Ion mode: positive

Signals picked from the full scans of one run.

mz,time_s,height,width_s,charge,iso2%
633.614,1010,3.2e1,6,-,-
663.462,1010,3.0e1,6,-,-
184.986,1010,1.1e1,3,-,-
591.556,1011,3.7e1,4,-,-
587.510,1011,3.4e1,6,-,-
656.618,1011,2.6e1,3,-,-
508.474,1011,2.3e1,4,-,-
763.516,1011,2.1e1,11,-,-
525.522,1011,1.6e1,9,-,-
436.337,1011,1.4e1,4,-,-
775.586,1011,1.2e1,3,-,-
568.574,1011,5.6e1,13,-,-
588.546,1011,3.8e1,17,-,-
600.542,1011,3.3e1,6,-,-
688.662,1011,3.2e1,5,-,-
670.620,1011,2.6e1,4,-,-
526.432,1011,2.4e1,5,-,-
631.595,1011,2.2e1,6,-,-
528.547,1011,2.2e1,12,-,-
665.468,1011,1.9e1,4,-,-
341.261,1011,1.9e1,4,-,-
557.090,1011,1.9e1,4,-,-
595.463,1011,9.1e0,5,-,-
550.179,1012,4.3e1,5,-,-
605.575,1012,3.9e1,10,-,-
534.502,1012,3.9e1,9,-,-
602.572,1012,3.8e1,4,-,-
542.122,1012,3.6e1,4,-,-
510.500,1012,3.3e1,4,-,-
545.466,1012,3.0e1,7,-,-
685.446,1012,1.9e1,5,-,-
517.445,1012,1.7e1,3,-,-
124.086,1012,1.5e1,9,-,-
500.518,1012,1.1e1,5,-,-
541.120,1012,5.0e1,3,-,-
588.535,1012,3.9e1,6,-,-
676.664,1012,3.5e1,6,-,-
399.300,1012,3.0e1,6,-,-
149.027,1012,2.8e1,7,-,-
705.698,1012,2.0e1,3,-,-
761.618,1012,1.1e1,4,-,-
540.540,1013,4.5e1,6,-,-
338.338,1013,4.4e1,5,-,-
539.517,1013,4.0e1,5,-,-
690.685,1013,3.6e1,6,-,-
647.622,1013,3.2e1,3,-,-
443.331,1013,3.1e1,5,-,-
599.529,1013,2.6e1,7,-,-
583.606,1013,1.9e1,3,-,-
505.460,1013,1.4e1,5,-,-
646.630,1013,4.5e1,4,-,-
593.583,1013,3.8e1,9,-,-
551.528,1013,3.7e1,11,-,-
544.493,1013,1.9e1,2,-,-
541.451,1013,1.8e1,7,-,-
667.679,1013,1.4e1,5,-,-
503.335,1013,9.4e0,3,-,-
593.565,1014,4.3e1,7,-,-
577.544,1014,4.0e1,6,-,-
614.547,1014,3.4e1,4,-,-
525.512,1014,2.4e1,5,-,-
484.391,1014,2.3e1,8,-,-
570.473,1014,1.9e1,7,-,-
459.348,1014,1.6e1,6,-,-
546.501,1014,2.9e1,6,-,-
473.350,1014,2.0e1,8,-,-
662.650,1015,5.2e1,3,-,-
610.638,1015,4.7e1,4,-,-
548.517,1015,4.3e1,8,-,-
692.686,1015,3.1e1,8,-,-
617.568,1015,3.0e1,4,-,-
567.562,1015,2.7e1,4,-,-
494.468,1015,2.4e1,6,-,-
573.512,1015,2.4e1,4,-,-
696.619,1015,1.9e1,3,-,-
545.478,1015,1.9e1,4,-,-
672.656,1015,2.8e1,4,-,-
149.019,1015,2.1e1,4,-,-
261.124,1015,1.8e1,4,-,-
304.981,1015,8.1e0,5,-,-
568.576,1016,4.9e1,7,-,-
357.261,1016,4.5e1,20,-,-
595.596,1016,3.7e1,11,-,-
547.501,1016,3.4e1,8,-,-
666.679,1016,3.3e1,8,-,-
549.519,1016,3.1e1,4,-,-
583.594,1016,2.5e1,5,-,-
512.425,1016,1.9e1,3,-,-
660.627,1016,4.5e1,7,-,-
591.548,1016,3.8e1,4,-,-
572.508,1016,2.8e1,9,-,-
700.650,1016,2.6e1,4,-,-
273.170,1016,2.4e1,6,-,-
498.391,1016,1.0e1,5,-,-
596.599,1017,5.1e1,4,-,-
589.533,1017,3.1e1,4,-,-
651.645,1017,2.6e1,4,-,-
532.470,1017,2.6e1,5,-,-
170.094,1017,1.2e1,5,-,-
616.573,1017,4.9e1,13,-,-
593.575,1017,3.9e1,4,-,-
510.494,1017,3.6e1,5,-,-
536.519,1018,4.6e1,9,-,-
575.529,1018,4.1e1,4,-,-
574.532,1018,3.9e1,8,-,-
563.510,1018,3.8e1,5,-,-
591.566,1018,3.2e1,3,-,-
615.541,1018,2.9e1,8,-,-
732.738,1018,1.6e1,4,-,-
683.620,1018,1.4e1,5,-,-
261.135,1018,1.6e1,4,-,-
158.962,1018,8.1e0,6,-,-
600.548,1019,3.6e1,4,-,-
445.314,1019,3.1e1,5,-,-
613.529,1019,2.7e1,7,-,-
633.613,1019,3.0e1,6,-,-
587.519,1019,3.0e1,5,-,-
584.510,1020,2.4e1,3,-,-
533.487,1020,1.5e1,5,-,-
193.159,1020,4.6e1,4,-,-
601.536,1021,3.2e1,3,-,-
677.496,1021,2.4e1,3,-,-
686.435,1021,2.0e1,4,-,-
555.569,1021,1.7e1,4,-,-
698.657,1021,3.3e1,5,-,-
625.640,1021,2.2e1,6,-,-
518.469,1021,2.2e1,8,-,-
672.642,1022,3.8e1,9,-,-
549.521,1022,2.9e1,4,-,-
527.434,1022,1.9e1,6,-,-
465.408,1022,1.2e1,2,-,-
561.391,1022,1.0e1,7,-,-
559.492,1022,3.4e1,8,-,-
585.499,1022,2.7e1,9,-,-
543.454,1022,2.0e1,5,-,-
762.769,1022,1.4e1,2,-,-
602.550,1023,4.7e1,6,-,-
401.294,1023,3.9e1,5,-,-
537.504,1023,3.3e1,3,-,-
520.473,1023,2.7e1,6,-,-
511.489,1023,2.3e1,4,-,-
726.675,1023,1.6e1,3,-,-
927.255,1023,1.1e1,4,-,-
609.609,1023,4.9e1,15,-,-
617.572,1023,4.2e1,7,-,-
587.526,1023,3.5e1,3,-,-
506.464,1023,2.4e1,6,-,-
557.479,1023,2.2e1,5,-,-
528.548,1023,1.8e1,4,-,-
149.025,1023,1.2e1,6,-,-
569.466,1023,1.2e1,5,-,-
739.686,1023,8.1e0,5,-,-
642.595,1024,4.5e1,2,-,-
615.556,1024,4.2e1,4,-,-
675.658,1024,3.8e1,3,-,-
534.488,1024,4.6e1,6,-,-
628.564,1024,3.9e1,7,-,-
686.660,1024,3.5e1,6,-,-
570.484,1024,2.9e1,4,-,-
689.675,1024,2.5e1,6,-,-
500.507,1024,1.6e1,4,-,-
588.540,1025,5.5e1,6,-,-
690.682,1025,5.4e1,4,-,-
624.636,1025,5.3e1,10,-,-
600.548,1025,4.4e1,5,-,-
508.483,1025,3.9e1,12,-,-
687.647,1025,3.1e1,6,-,-
102.091,1025,2.4e1,17,-,-
526.428,1025,2.2e1,7,-,-
129.990,1025,2.1e1,6,-,-
669.591,1025,1.8e1,6,-,-
331.211,1025,1.7e1,4,-,-
746.752,1025,1.2e1,2,-,-
541.424,1025,1.0e1,4,-,-
637.636,1025,4.6e1,11,-,-
692.689,1025,4.2e1,5,-,-
385.289,1025,4.1e1,5,-,-
567.566,1025,3.7e1,4,-,-
429.318,1025,3.2e1,6,-,-
655.583,1025,3.2e1,4,-,-
665.663,1025,2.9e1,3,-,-
413.265,1026,4.9e1,5,-,-
633.605,1026,4.8e1,11,-,-
591.562,1026,4.5e1,9,-,-
589.535,1026,4.3e1,6,-,-
577.543,1026,4.2e1,8,-,-
700.658,1026,3.9e1,8,-,-
217.107,1026,3.8e1,7,-,-
399.304,1026,3.7e1,8,-,-
549.505,1026,3.7e1,5,-,-
613.531,1026,3.1e1,7,-,-
706.705,1026,2.8e1,10,-,-
525.512,1026,2.7e1,11,-,-
273.167,1026,2.5e1,3,-,-
111.018,1026,1.7e1,18,-,-
136.020,1026,1.3e1,6,-,-
593.575,1026,4.9e1,7,-,-
522.499,1026,4.7e1,10,-,-
621.607,1026,4.5e1,12,-,-
661.636,1026,4.1e1,7,-,-
584.602,1026,2.9e1,6,-,-
639.548,1026,2.8e1,6,-,-
545.482,1026,2.7e1,8,-,-
494.475,1026,2.5e1,7,-,-
129.985,1026,1.7e1,4,-,-
574.526,1027,4.7e1,6,-,-
546.492,1027,3.9e1,5,-,-
441.299,1027,3.7e1,4,-,-
481.438,1027,2.1e1,6,-,-
658.619,1027,5.2e1,10,1,-
704.704,1027,4.4e1,8,-,-
551.537,1027,4.3e1,8,-,-
573.503,1027,3.4e1,7,-,-
498.501,1027,3.2e1,7,-,-
532.482,1027,3.2e1,8,-,-
605.569,1028,5.3e1,7,-,-
617.563,1028,4.2e1,3,-,-
647.620,1028,4.1e1,8,-,-
570.587,1028,3.7e1,9,-,-
702.685,1028,3.6e1,12,-,-
482.461,1028,3.1e1,6,-,-
714.693,1028,3.0e1,5,-,-
728.674,1028,2.6e1,4,-,-
136.023,1028,1.2e1,4,-,-
443.334,1028,4.7e1,6,-,-
649.646,1028,4.5e1,6,-,-
677.663,1028,3.9e1,7,-,-
512.508,1028,3.9e1,9,-,-
647.633,1028,3.4e1,5,-,-
556.581,1028,3.3e1,5,-,-
718.717,1028,3.0e1,5,-,-
509.468,1028,2.3e1,4,-,-
466.437,1028,2.2e1,7,-,-
593.443,1028,2.1e1,5,-,-
740.698,1028,1.9e1,3,-,-
565.546,1029,4.6e1,7,-,-
631.591,1029,3.9e1,6,-,-
680.686,1029,3.8e1,3,-,-
656.619,1029,3.5e1,5,-,-
714.683,1029,2.8e1,4,-,-
671.614,1029,2.6e1,6,-,-
158.966,1029,2.1e1,2,-,-
581.581,1029,5.2e1,25,-,-
102.129,1029,3.4e1,14,-,-
560.515,1030,4.6e1,6,-,-
563.522,1030,4.4e1,6,-,-
619.593,1030,3.6e1,3,-,-
529.437,1030,1.9e1,7,-,-
170.102,1030,1.2e1,4,-,-
737.557,1030,5.5e1,7,-,-
579.571,1030,4.6e1,4,-,-
401.291,1030,4.5e1,3,-,-
1347.878,1030,3.7e1,5,-,-
844.644,1030,3.7e1,9,1,-
629.582,1030,3.3e1,4,-,-
391.283,1030,3.1e1,6,-,-
712.625,1030,3.0e1,4,-,-
421.339,1030,2.0e1,5,-,-
400.311,1030,1.5e1,6,-,-
402.289,1030,1.2e1,5,-,-
385.292,1031,4.3e1,8,-,-
523.496,1031,3.8e1,8,-,-
1348.902,1031,3.8e1,4,-,-
749.525,1031,3.0e1,4,-,-
558.500,1031,3.0e1,4,-,-
774.559,1031,2.2e1,3,-,-
619.426,1031,2.1e1,3,-,-
1356.950,1032,2.4e1,3,-,-
424.378,1032,1.9e1,5,-,-
359.234,1032,1.7e1,5,-,-
105.957,1032,1.2e1,4,-,-
651.651,1032,3.9e1,4,-,-
702.411,1032,3.5e1,4,-,-
707.492,1032,2.9e1,6,-,-
452.402,1032,1.9e1,5,-,-
399.313,1033,5.5e1,9,-,-
443.340,1033,4.8e1,8,-,-
732.717,1033,2.2e1,6,-,-
654.572,1033,2.0e1,6,-,-
507.464,1033,1.9e1,3,-,-
442.306,1033,1.8e1,4,-,-
504.449,1033,1.6e1,5,-,-
609.613,1033,5.0e1,4,-,-
589.544,1033,4.1e1,4,-,-
429.311,1033,4.1e1,7,-,-
670.613,1033,4.0e1,4,-,-
553.544,1033,3.9e1,6,-,-
561.506,1033,3.8e1,4,-,-
616.568,1034,5.0e1,5,-,-
548.510,1034,4.8e1,6,-,-
704.697,1034,3.9e1,5,-,-
573.506,1034,3.4e1,5,-,-
722.535,1034,3.3e1,7,-,-
670.625,1034,3.0e1,4,-,-
591.574,1034,4.6e1,5,-,-
605.581,1034,4.1e1,4,-,-
103.957,1034,3.1e1,21,-,-
627.546,1034,3.0e1,8,-,-
730.713,1034,2.7e1,3,-,-
717.690,1034,2.5e1,3,-,-
506.457,1034,2.4e1,4,-,-
443.329,1035,5.1e1,12,-,-
357.263,1035,4.9e1,6,-,-
617.568,1035,3.6e1,3,-,-
445.315,1035,3.2e1,5,-,-
684.211,1035,2.1e1,2,-,-
304.973,1035,1.6e1,5,-,-
534.506,1035,4.5e1,6,-,-
665.664,1035,3.6e1,8,-,-
557.452,1035,2.4e1,4,-,-
261.132,1035,1.8e1,7,-,-
158.966,1035,1.7e1,4,-,-
327.246,1035,1.3e1,2,-,-
510.492,1036,4.5e1,15,-,-
551.535,1036,4.2e1,9,-,-
539.531,1036,3.4e1,16,-,-
527.545,1036,2.0e1,3,-,-
699.208,1036,1.2e1,5,-,-
540.543,1036,5.5e1,19,-,-
575.532,1036,3.4e1,4,-,-
689.668,1036,3.3e1,6,-,-
703.663,1036,3.3e1,5,-,-
519.459,1036,2.5e1,3,-,-
371.273,1036,2.2e1,3,-,-
380.328,1036,1.4e1,3,-,-
674.657,1037,5.1e1,11,-,-
441.305,1037,4.7e1,13,-,-
649.638,1037,4.6e1,8,-,-
421.338,1037,3.3e1,4,-,-
709.734,1037,1.1e1,3,-,-
690.672,1037,5.1e1,5,-,-
688.667,1037,4.7e1,8,-,-
639.658,1037,2.9e1,7,-,-
265.970,1037,2.3e1,4,-,-
371.279,1037,2.2e1,7,-,-
671.627,1037,1.8e1,5,-,-
746.739,1037,1.4e1,5,-,-
522.496,1038,4.8e1,11,-,-
603.557,1038,4.5e1,8,-,-
704.694,1038,3.8e1,4,-,-
631.585,1038,3.7e1,4,-,-
547.488,1038,3.0e1,7,-,-
597.603,1038,3.4e1,4,-,-
712.668,1038,2.7e1,5,-,-
391.290,1038,2.6e1,3,-,-
611.526,1038,2.4e1,4,-,-
509.480,1038,2.2e1,8,-,-
505.437,1038,2.0e1,10,-,-
102.092,1038,1.9e1,5,-,-
601.541,1039,4.2e1,5,-,-
587.534,1039,3.8e1,4,-,-
663.662,1039,3.6e1,11,-,-
619.441,1039,2.6e1,6,-,-
738.691,1039,1.5e1,3,-,-
136.024,1039,1.5e1,6,-,-
795.529,1039,1.0e1,6,-,-
690.685,1039,5.1e1,7,-,-
401.292,1039,3.9e1,10,-,-
709.531,1039,3.9e1,4,-,-
583.606,1039,3.3e1,12,-,-
627.567,1039,3.3e1,2,-,-
525.522,1039,2.8e1,7,-,-
585.617,1039,1.3e1,4,-,-
565.545,1040,4.9e1,7,-,-
429.316,1040,3.3e1,5,-,-
355.282,1040,2.9e1,14,-,-
734.757,1040,2.8e1,3,-,-
640.585,1040,2.8e1,5,-,-
557.465,1040,2.6e1,5,-,-
736.527,1040,1.8e1,4,-,-
486.503,1040,1.4e1,8,-,-
516.447,1040,1.4e1,6,-,-
581.576,1040,5.4e1,8,-,-
182.192,1040,5.1e1,4,-,-
617.578,1040,3.7e1,7,-,-
570.476,1040,3.4e1,5,-,-
535.495,1040,3.1e1,11,-,-
496.488,1040,3.0e1,2,-,-
657.600,1040,3.0e1,5,-,-
667.679,1040,2.9e1,5,-,-
468.401,1040,2.1e1,4,-,-
510.497,1041,5.0e1,3,-,-
649.627,1041,4.4e1,5,-,-
575.531,1041,4.4e1,3,-,-
559.498,1041,3.7e1,4,-,-
719.540,1041,3.0e1,5,-,-
728.692,1041,2.4e1,4,-,-
591.560,1041,5.1e1,8,-,-
399.313,1041,4.9e1,9,-,-
659.625,1041,3.2e1,8,-,-
694.710,1041,3.0e1,3,-,-
703.682,1041,2.7e1,4,-,-
533.475,1041,2.4e1,3,-,-
492.442,1041,2.3e1,5,-,-
533.358,1041,2.1e1,3,-,-
565.535,1042,5.2e1,3,-,-
605.581,1042,5.0e1,3,-,-
532.479,1042,3.5e1,7,-,-
679.683,1042,2.8e1,6,-,-
686.440,1042,2.8e1,4,-,-
